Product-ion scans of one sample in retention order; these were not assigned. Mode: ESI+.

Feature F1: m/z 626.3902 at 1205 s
abundant, above 33% of base peak: 626.3904 | low abundance, below 8%: 89.0596, 309.2781, 310.2810, 560.3531, 560.8514

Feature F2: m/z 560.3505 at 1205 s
abundant, above 33% of base peak: 560.3513 | low abundance, below 8%: 89.0594, 309.2782, 310.2818

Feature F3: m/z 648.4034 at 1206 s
abundant, above 33% of base peak: 648.4037 | low abundance, below 8%: 309.2780, 310.2805, 582.3642, 582.8652

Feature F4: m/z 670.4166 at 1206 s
abundant, above 33% of base peak: 670.4176 | low abundance, below 8%: 138.0215, 156.0318, 309.2784, 392.2466, 410.2570, 604.3810, 604.8788

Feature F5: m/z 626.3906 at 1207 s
abundant, above 33% of base peak: 626.3913 | low abundance, below 8%: 89.0590, 309.2789

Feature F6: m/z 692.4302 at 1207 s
abundant, above 33% of base peak: 692.4297 | low abundance, below 8%: 432.2378, 549.4866, 626.3879

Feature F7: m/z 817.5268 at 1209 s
abundant, above 33% of base peak: 817.5274 | less abundant, 8-33%: 182.0582 | low abundance, below 8%: 240.0987, 241.1030, 575.5019, 576.5060, 577.5104

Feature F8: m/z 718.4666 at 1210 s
abundant, above 33% of base peak: 718.4655 | less abundant, 8-33%: 166.9749, 436.2100 | low abundance, below 8%: 178.0150, 181.9852, 437.2125, 440.2430, 458.2537, 549.4908, 716.4991

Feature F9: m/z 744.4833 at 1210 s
abundant, above 33% of base peak: 744.4807 | less abundant, 8-33%: 166.9747, 195.0031, 462.2256 | low abundance, below 8%: 181.9865, 463.2307, 575.5026

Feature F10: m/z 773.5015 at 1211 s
abundant, above 33% of base peak: 773.5013 | less abundant, 8-33%: 195.0022 | low abundance, below 8%: 603.5338, 718.4653, 771.5112

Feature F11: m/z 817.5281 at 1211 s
abundant, above 33% of base peak: 817.5281 | less abundant, 8-33%: 182.0581, 576.5068 | low abundance, below 8%: 240.0999, 241.1034

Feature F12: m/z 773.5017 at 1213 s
abundant, above 33% of base peak: 773.5016 | less abundant, 8-33%: 195.0028 | low abundance, below 8%: 603.5331, 718.4677, 771.5116

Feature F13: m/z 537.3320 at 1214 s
abundant, above 33% of base peak: 537.3306 | low abundance, below 8%: 309.2780

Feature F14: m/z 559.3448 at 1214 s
abundant, above 33% of base peak: 559.3441 | low abundance, below 8%: 309.2784, 557.3471

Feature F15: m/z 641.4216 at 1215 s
abundant, above 33% of base peak: 641.4215

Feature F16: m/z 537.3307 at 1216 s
abundant, above 33% of base peak: 537.3312 | low abundance, below 8%: 309.2780, 535.3338

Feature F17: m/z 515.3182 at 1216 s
abundant, above 33% of base peak: 515.3176 | low abundance, below 8%: 309.2768

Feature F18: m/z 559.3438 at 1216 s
abundant, above 33% of base peak: 559.3442 | less abundant, 8-33%: 557.3461 | low abundance, below 8%: 309.2799

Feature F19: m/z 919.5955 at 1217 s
abundant, above 33% of base peak: 919.5947 | low abundance, below 8%: 166.9738, 718.4652, 917.6101

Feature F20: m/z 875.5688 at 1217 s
abundant, above 33% of base peak: 875.5689

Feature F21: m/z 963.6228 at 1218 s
abundant, above 33% of base peak: 963.6208 | less abundant, 8-33%: 961.6376 | low abundance, below 8%: 960.6293

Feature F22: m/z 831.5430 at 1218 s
abundant, above 33% of base peak: 831.5419

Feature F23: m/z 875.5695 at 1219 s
abundant, above 33% of base peak: 875.5674 | low abundance, below 8%: 873.5846

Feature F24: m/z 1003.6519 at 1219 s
abundant, above 33% of base peak: 1003.6516 | low abundance, below 8%: 1001.6357

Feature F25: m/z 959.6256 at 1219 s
abundant, above 33% of base peak: 959.6263 | low abundance, below 8%: 309.2777, 957.6110

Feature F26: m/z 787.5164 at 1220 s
abundant, above 33% of base peak: 787.5168 | less abundant, 8-33%: 718.4652 | low abundance, below 8%: 166.9755, 719.4680, 720.4636

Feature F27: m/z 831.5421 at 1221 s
abundant, above 33% of base peak: 831.5432 | low abundance, below 8%: 829.5558

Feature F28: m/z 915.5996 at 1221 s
abundant, above 33% of base peak: 915.6019 | low abundance, below 8%: 913.5894

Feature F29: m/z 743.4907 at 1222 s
abundant, above 33% of base peak: 743.4896 | less abundant, 8-33%: 166.9747, 195.0027 | low abundance, below 8%: 181.9858, 462.2266, 549.4862, 575.5022

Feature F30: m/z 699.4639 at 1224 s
abundant, above 33% of base peak: 138.0220, 156.0326, 418.2617, 436.2729, 699.4652 | less abundant, 8-33%: 419.2645, 432.2379, 433.2432, 437.2754 | low abundance, below 8%: 81.0699, 265.2529, 414.2273, 434.2438, 697.4886

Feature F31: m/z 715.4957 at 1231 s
abundant, above 33% of base peak: 715.4966 | less abundant, 8-33%: 166.9752, 436.2104 | low abundance, below 8%: 181.9870

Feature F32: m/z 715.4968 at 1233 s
abundant, above 33% of base peak: 715.4963 | less abundant, 8-33%: 166.9747, 436.2107

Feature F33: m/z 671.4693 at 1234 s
abundant, above 33% of base peak: 410.2577, 671.4697 | less abundant, 8-33%: 138.0221, 156.0326, 392.2471 | low abundance, below 8%: 265.2525

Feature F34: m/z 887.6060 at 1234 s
abundant, above 33% of base peak: 887.6071 | low abundance, below 8%: 885.5933

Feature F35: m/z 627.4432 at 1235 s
abundant, above 33% of base peak: 627.4441 | low abundance, below 8%: 626.4374

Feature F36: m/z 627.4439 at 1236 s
abundant, above 33% of base peak: 627.4434

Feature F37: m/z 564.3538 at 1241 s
abundant, above 33% of base peak: 564.3550 | low abundance, below 8%: 226.9501

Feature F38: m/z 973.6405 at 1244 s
abundant, above 33% of base peak: 973.6412

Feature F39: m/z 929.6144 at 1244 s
abundant, above 33% of base peak: 929.6147 | low abundance, below 8%: 791.4780

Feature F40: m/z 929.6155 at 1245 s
abundant, above 33% of base peak: 929.6155 | low abundance, below 8%: 198.9752

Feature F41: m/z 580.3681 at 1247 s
abundant, above 33% of base peak: 580.3683

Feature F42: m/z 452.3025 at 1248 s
abundant, above 33% of base peak: 452.3032 | low abundance, below 8%: 413.2642

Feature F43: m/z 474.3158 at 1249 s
abundant, above 33% of base peak: 474.3153 | less abundant, 8-33%: 473.3452 | low abundance, below 8%: 474.3494

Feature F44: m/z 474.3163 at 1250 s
abundant, above 33% of base peak: 474.3157 | low abundance, below 8%: 473.3434, 474.3501

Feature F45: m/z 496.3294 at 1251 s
abundant, above 33% of base peak: 496.3284 | low abundance, below 8%: 226.9510, 494.3156

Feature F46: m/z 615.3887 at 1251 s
abundant, above 33% of base peak: 615.3890 | low abundance, below 8%: 199.1330, 309.2785

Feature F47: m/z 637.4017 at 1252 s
abundant, above 33% of base peak: 637.4024 | low abundance, below 8%: 199.1328, 309.2792

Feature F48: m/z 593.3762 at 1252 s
abundant, above 33% of base peak: 593.3760 | low abundance, below 8%: 199.1333, 309.2781

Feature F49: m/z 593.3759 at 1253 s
abundant, above 33% of base peak: 593.3760 | low abundance, below 8%: 199.1335, 309.2794

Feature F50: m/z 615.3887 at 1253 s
abundant, above 33% of base peak: 615.3896 | low abundance, below 8%: 199.1329, 309.2791, 310.2831

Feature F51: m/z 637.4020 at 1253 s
abundant, above 33% of base peak: 637.4024 | low abundance, below 8%: 199.1326, 309.2788

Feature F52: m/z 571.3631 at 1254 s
abundant, above 33% of base peak: 571.3632 | low abundance, below 8%: 199.1318, 309.2797, 540.3539

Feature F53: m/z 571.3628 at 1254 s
abundant, above 33% of base peak: 571.3632 | low abundance, below 8%: 199.1337, 309.2793, 540.3568

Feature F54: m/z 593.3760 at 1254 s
abundant, above 33% of base peak: 593.3766 | low abundance, below 8%: 199.1328, 309.2805, 562.3716, 562.8715

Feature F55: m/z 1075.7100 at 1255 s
abundant, above 33% of base peak: 1075.7108 | low abundance, below 8%: 793.4545, 794.4603, 903.5983, 904.6006, 1073.7278

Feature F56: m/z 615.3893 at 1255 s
abundant, above 33% of base peak: 615.3900 | low abundance, below 8%: 199.1334, 309.2784

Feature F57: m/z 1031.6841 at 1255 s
abundant, above 33% of base peak: 1031.6844 | low abundance, below 8%: 749.4272, 821.4498, 859.5745, 860.5809, 1029.7048

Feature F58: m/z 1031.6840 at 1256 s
abundant, above 33% of base peak: 1031.6846 | low abundance, below 8%: 749.4272, 750.4319, 835.4610, 859.5749, 1029.7029

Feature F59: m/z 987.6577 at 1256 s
abundant, above 33% of base peak: 987.6589 | low abundance, below 8%: 705.4029, 985.6796

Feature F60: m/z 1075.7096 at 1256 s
abundant, above 33% of base peak: 1075.7101 | low abundance, below 8%: 793.4530, 794.4600, 865.4745, 903.6013, 904.6025, 1073.7227

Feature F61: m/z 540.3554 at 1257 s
abundant, above 33% of base peak: 540.3553 | low abundance, below 8%: 538.8403

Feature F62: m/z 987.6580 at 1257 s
abundant, above 33% of base peak: 987.6576 | low abundance, below 8%: 705.4012, 718.4636, 815.5470, 985.6804

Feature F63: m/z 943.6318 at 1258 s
abundant, above 33% of base peak: 943.6304

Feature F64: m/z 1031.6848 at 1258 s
abundant, above 33% of base peak: 1031.6823 | low abundance, below 8%: 749.4285, 859.5723, 1029.6971

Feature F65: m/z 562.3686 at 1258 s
abundant, above 33% of base peak: 562.3680 | low abundance, below 8%: 429.3314, 560.3535

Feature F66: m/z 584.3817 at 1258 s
abundant, above 33% of base peak: 584.3816 | low abundance, below 8%: 582.4019

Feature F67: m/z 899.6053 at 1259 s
abundant, above 33% of base peak: 899.6039

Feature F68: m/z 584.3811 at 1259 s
abundant, above 33% of base peak: 584.3807 | low abundance, below 8%: 582.4022

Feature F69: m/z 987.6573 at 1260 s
abundant, above 33% of base peak: 987.6564 | low abundance, below 8%: 985.6770

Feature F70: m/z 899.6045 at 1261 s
abundant, above 33% of base peak: 899.6052 | low abundance, below 8%: 617.3489

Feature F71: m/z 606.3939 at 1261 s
abundant, above 33% of base peak: 606.3948 | low abundance, below 8%: 89.0602

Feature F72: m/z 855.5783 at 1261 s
abundant, above 33% of base peak: 855.5783 | low abundance, below 8%: 166.9735, 718.4636, 719.4703, 825.0554

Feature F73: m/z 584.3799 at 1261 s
abundant, above 33% of base peak: 584.3804 | low abundance, below 8%: 583.3765

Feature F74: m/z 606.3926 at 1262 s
abundant, above 33% of base peak: 606.3943 | low abundance, below 8%: 605.3962, 605.8951

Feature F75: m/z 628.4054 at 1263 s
abundant, above 33% of base peak: 628.4074 | low abundance, below 8%: 627.4066, 627.4444, 627.9103

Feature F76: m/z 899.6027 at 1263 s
abundant, above 33% of base peak: 899.6051 | low abundance, below 8%: 897.6242

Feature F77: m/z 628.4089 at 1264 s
abundant, above 33% of base peak: 628.4082 | low abundance, below 8%: 627.4066, 627.4469, 627.9086

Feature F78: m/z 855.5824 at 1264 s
abundant, above 33% of base peak: 855.5792 | low abundance, below 8%: 718.4655, 719.4677, 824.5547, 825.0536

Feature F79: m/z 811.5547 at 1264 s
abundant, above 33% of base peak: 811.5533 | less abundant, 8-33%: 744.4822 | low abundance, below 8%: 166.9746, 745.4835

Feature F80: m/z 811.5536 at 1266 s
abundant, above 33% of base peak: 811.5533 | less abundant, 8-33%: 744.4816 | low abundance, below 8%: 166.9752, 745.4842

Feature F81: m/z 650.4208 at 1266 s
abundant, above 33% of base peak: 649.4571, 649.9578, 650.4210 | less abundant, 8-33%: 650.4586 | low abundance, below 8%: 649.9221

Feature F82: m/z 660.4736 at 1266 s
abundant, above 33% of base peak: 156.0324, 628.4086, 660.4724 | less abundant, 8-33%: 138.0219, 376.2516, 377.2548, 394.2615, 420.2785, 628.9094, 629.4144, 658.4100, 658.9119

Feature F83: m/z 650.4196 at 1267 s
abundant, above 33% of base peak: 649.4568, 649.9587, 650.4210 | less abundant, 8-33%: 650.4589 | low abundance, below 8%: 649.9213

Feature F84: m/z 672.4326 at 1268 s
abundant, above 33% of base peak: 672.4341 | low abundance, below 8%: 138.0221, 156.0329, 392.2460, 410.2573, 670.4222

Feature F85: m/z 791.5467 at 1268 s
abundant, above 33% of base peak: 791.5475 | low abundance, below 8%: 70.0647, 198.9736, 731.6319, 789.5344, 789.6672

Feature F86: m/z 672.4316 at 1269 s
abundant, above 33% of base peak: 672.4330 | low abundance, below 8%: 138.0226, 156.0323, 392.2465, 410.2567, 670.4233

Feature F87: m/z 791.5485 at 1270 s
abundant, above 33% of base peak: 791.5474 | low abundance, below 8%: 96.0814, 198.9744, 731.6279, 732.6315, 789.5338

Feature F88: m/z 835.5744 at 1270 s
abundant, above 33% of base peak: 835.5740 | low abundance, below 8%: 420.2151, 702.4691, 703.4730, 778.5358, 833.5578

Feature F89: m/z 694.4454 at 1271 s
abundant, above 33% of base peak: 694.4462 | low abundance, below 8%: 432.2397, 692.4330

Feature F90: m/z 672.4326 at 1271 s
abundant, above 33% of base peak: 672.4344 | low abundance, below 8%: 138.0226, 156.0321, 392.2457, 410.2563, 670.4227, 670.9219

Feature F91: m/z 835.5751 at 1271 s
abundant, above 33% of base peak: 835.5739 | low abundance, below 8%: 551.3025, 702.4703, 703.4694, 833.5539

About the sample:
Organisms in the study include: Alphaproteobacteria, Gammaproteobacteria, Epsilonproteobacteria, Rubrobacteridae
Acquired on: maXis
Sample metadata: material: bacterial cells; extract: acetone extract of biomass; method: C18 reversed phase, positive ESI, maXis QToF
Project: A metabolomics toolbox to assess and compare the metabolic potential of unexplored recalcitrant bacteria
Tags: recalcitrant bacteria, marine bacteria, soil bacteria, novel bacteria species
